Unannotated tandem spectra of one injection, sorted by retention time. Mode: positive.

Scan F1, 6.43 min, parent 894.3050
strong (>30%): 160.0434 367.1331
medium (5-30%): 90.0552 217.0649 309.1290 335.1077 353.1167
weak (<5%): 174.0594

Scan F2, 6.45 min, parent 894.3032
strong (>30%): 160.0432 367.1323
medium (5-30%): 90.0551 208.0983 335.1064 353.1178
weak (<5%): 176.0713

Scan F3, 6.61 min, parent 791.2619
strong (>30%): 160.0421 425.1356
medium (5-30%): 176.0701 217.0637 220.0424 266.1013 335.1050 367.1309
weak (<5%): 116.0705 200.0364

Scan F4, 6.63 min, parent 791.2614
strong (>30%): 160.0425 425.1369
medium (5-30%): 176.0708 217.0638 220.0432 266.1027 335.1057 367.1316
weak (<5%): 114.0369 200.0379

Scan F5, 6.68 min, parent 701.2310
strong (>30%): 160.0425 367.1315
medium (5-30%): 90.0551 208.0971 217.0645 220.0431 335.1060
weak (<5%): 116.0706 176.0706 234.0575

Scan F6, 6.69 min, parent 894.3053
strong (>30%): 160.0425 367.1315
medium (5-30%): 90.0548 208.0966 217.0638 309.1271 335.1057 353.1160 528.1776
weak (<5%): 174.0578

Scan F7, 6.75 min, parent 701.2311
strong (>30%): 160.0430 367.1327
medium (5-30%): 90.0551 208.0973 217.0645 220.0431 335.1065 368.1357
weak (<5%): 161.0458 234.0590

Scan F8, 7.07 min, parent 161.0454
strong (>30%): 114.0371
medium (5-30%): 70.0651 87.0266

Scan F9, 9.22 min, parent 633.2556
strong (>30%): 299.1392 633.2543
medium (5-30%): 255.1127 271.1443 286.1326 327.1339

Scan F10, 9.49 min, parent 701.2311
strong (>30%): 160.0427 186.0585 203.0840 321.1267 701.2294
medium (5-30%): 114.0373 174.0585 187.0863 217.0644 367.1322

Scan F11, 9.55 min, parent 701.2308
strong (>30%): 160.0425 186.0581 203.0844 321.1266 701.2285
medium (5-30%): 114.0371 174.0582 187.0870 309.1264 367.1310

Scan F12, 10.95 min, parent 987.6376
strong (>30%): 104.1069 184.0734 494.3242 987.6379
medium (5-30%): 476.3143
weak (<5%): 258.1101

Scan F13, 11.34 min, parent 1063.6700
strong (>30%): 104.1071 184.0736 520.3403 544.3403 1063.6719
medium (5-30%): 502.3306 526.3303
weak (<5%): 185.0769

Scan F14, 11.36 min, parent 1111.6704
strong (>30%): 104.1071 184.0736 544.3402 568.3401 1111.6713
medium (5-30%): 185.0769 526.3293 550.3290
weak (<5%): 507.2488 566.3224

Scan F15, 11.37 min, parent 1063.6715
strong (>30%): 104.1072 184.0736 520.3404 544.3405 1063.6714
medium (5-30%): 502.3300
weak (<5%): 526.3303

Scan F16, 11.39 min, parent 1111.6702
strong (>30%): 104.1072 184.0737 544.3410 568.3411 1111.6737
medium (5-30%): 185.0769 526.3304 545.3444 550.3315
weak (<5%): 105.1107

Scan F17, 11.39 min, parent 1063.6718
strong (>30%): 104.1072 184.0737 520.3408 544.3408 1063.6721
weak (<5%): 502.3314 526.3317

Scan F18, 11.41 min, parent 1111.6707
strong (>30%): 104.1070 184.0734 544.3401 568.3398 1111.6709
medium (5-30%): 185.0767 526.3299 550.3298
weak (<5%): 507.2488 566.3217

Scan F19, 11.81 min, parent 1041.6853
strong (>30%): 104.1072 184.0735 496.3403 546.3562 1041.6874
medium (5-30%): 478.3305
weak (<5%): 258.1106 528.3458 1039.6720

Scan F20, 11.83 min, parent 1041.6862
strong (>30%): 104.1070 184.0734 496.3393 546.3549 1041.6857
medium (5-30%): 1039.6688
weak (<5%): 478.3293 522.3544

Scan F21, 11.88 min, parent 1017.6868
strong (>30%): 184.0735 1017.6860
medium (5-30%): 104.1070 496.3409 522.3563

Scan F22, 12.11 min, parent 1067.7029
strong (>30%): 104.1070 184.0735 522.3552 544.3376 546.3544 1065.6826 1067.7012
medium (5-30%): 485.2631

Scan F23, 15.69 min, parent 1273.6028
strong (>30%): 581.2422 637.3046 1273.6018

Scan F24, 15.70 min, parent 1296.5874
strong (>30%): 659.2866 660.2903 1296.5854
medium (5-30%): 637.3052 977.9362
weak (<5%): 1294.0928

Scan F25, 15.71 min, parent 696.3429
strong (>30%): 581.2426 637.3043
medium (5-30%): 147.1171 337.0240 393.0860 525.1805 659.2864
weak (<5%): 239.0469

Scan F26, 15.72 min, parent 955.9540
strong (>30%): 637.3041
medium (5-30%): 581.2429

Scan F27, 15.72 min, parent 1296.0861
strong (>30%): 659.2869 660.2905
medium (5-30%): 637.3072 977.4355 1293.5936

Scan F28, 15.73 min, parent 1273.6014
strong (>30%): 637.3051 638.3081 1273.6027
medium (5-30%): 581.2420

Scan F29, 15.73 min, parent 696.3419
strong (>30%): 393.0866 581.2426 637.3043
medium (5-30%): 147.1169 337.0241 525.1807 659.2870
weak (<5%): 239.0478

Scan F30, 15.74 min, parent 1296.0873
strong (>30%): 659.2861 660.2900
medium (5-30%): 637.3054 977.9362 1293.6057
weak (<5%): 975.4559

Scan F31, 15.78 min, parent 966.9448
strong (>30%): 581.2424 637.3056 659.2875
medium (5-30%): 525.1808 966.9456

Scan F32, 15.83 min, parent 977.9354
strong (>30%): 659.2866 660.2899 977.9359
medium (5-30%): 637.3035
weak (<5%): 974.9539

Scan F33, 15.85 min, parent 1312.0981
strong (>30%): 659.2888 660.2908 691.3143
medium (5-30%): 637.3066 1312.0992
weak (<5%): 669.3320 1295.5815

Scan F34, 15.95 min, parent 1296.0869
strong (>30%): 659.2866 660.2907
medium (5-30%): 977.9352
weak (<5%): 637.3062

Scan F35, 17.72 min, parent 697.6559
strong (>30%): 184.0731 360.3228

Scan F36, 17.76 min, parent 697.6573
strong (>30%): 184.0736 360.3235

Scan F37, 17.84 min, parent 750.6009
strong (>30%): 184.0728 413.2643
medium (5-30%): 301.1398
weak (<5%): 748.6033

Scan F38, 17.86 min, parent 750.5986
strong (>30%): 413.2655
medium (5-30%): 184.0733 301.1411
weak (<5%): 748.5991

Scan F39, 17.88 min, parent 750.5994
strong (>30%): 184.0734 413.2658
medium (5-30%): 301.1407
weak (<5%): 748.5842

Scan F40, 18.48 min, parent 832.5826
strong (>30%): 184.0734 832.5806
medium (5-30%): 86.0964 649.5184
weak (<5%): 341.3058

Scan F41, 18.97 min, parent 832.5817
strong (>30%): 184.0733 832.5800
medium (5-30%): 649.5148
weak (<5%): 341.3041

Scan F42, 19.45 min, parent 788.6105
strong (>30%): 184.0735
medium (5-30%): 786.5979 788.6150
weak (<5%): 86.0960 125.0008

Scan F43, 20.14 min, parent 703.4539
strong (>30%): 184.0734 703.4522

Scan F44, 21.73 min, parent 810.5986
strong (>30%): 184.0733 810.5941
medium (5-30%): 605.5481 808.5790

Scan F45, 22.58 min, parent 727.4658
strong (>30%): 685.4332
medium (5-30%): 184.0730 725.5547

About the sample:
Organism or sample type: Mus musculus
Mass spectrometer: impact II
Study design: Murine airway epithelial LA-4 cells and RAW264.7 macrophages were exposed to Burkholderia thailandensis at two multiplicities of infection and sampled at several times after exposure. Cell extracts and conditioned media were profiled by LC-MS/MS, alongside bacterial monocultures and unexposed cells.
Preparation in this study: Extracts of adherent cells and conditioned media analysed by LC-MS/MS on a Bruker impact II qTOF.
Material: conditioned medium
Treatment: unexposed control
Strain: LA-4
Time: 3 h post exposure
Study: Burkholderia thailandensis-exposed Murine Airway Epithelial and Murine Macrophage Cells and Monocultures
Accession: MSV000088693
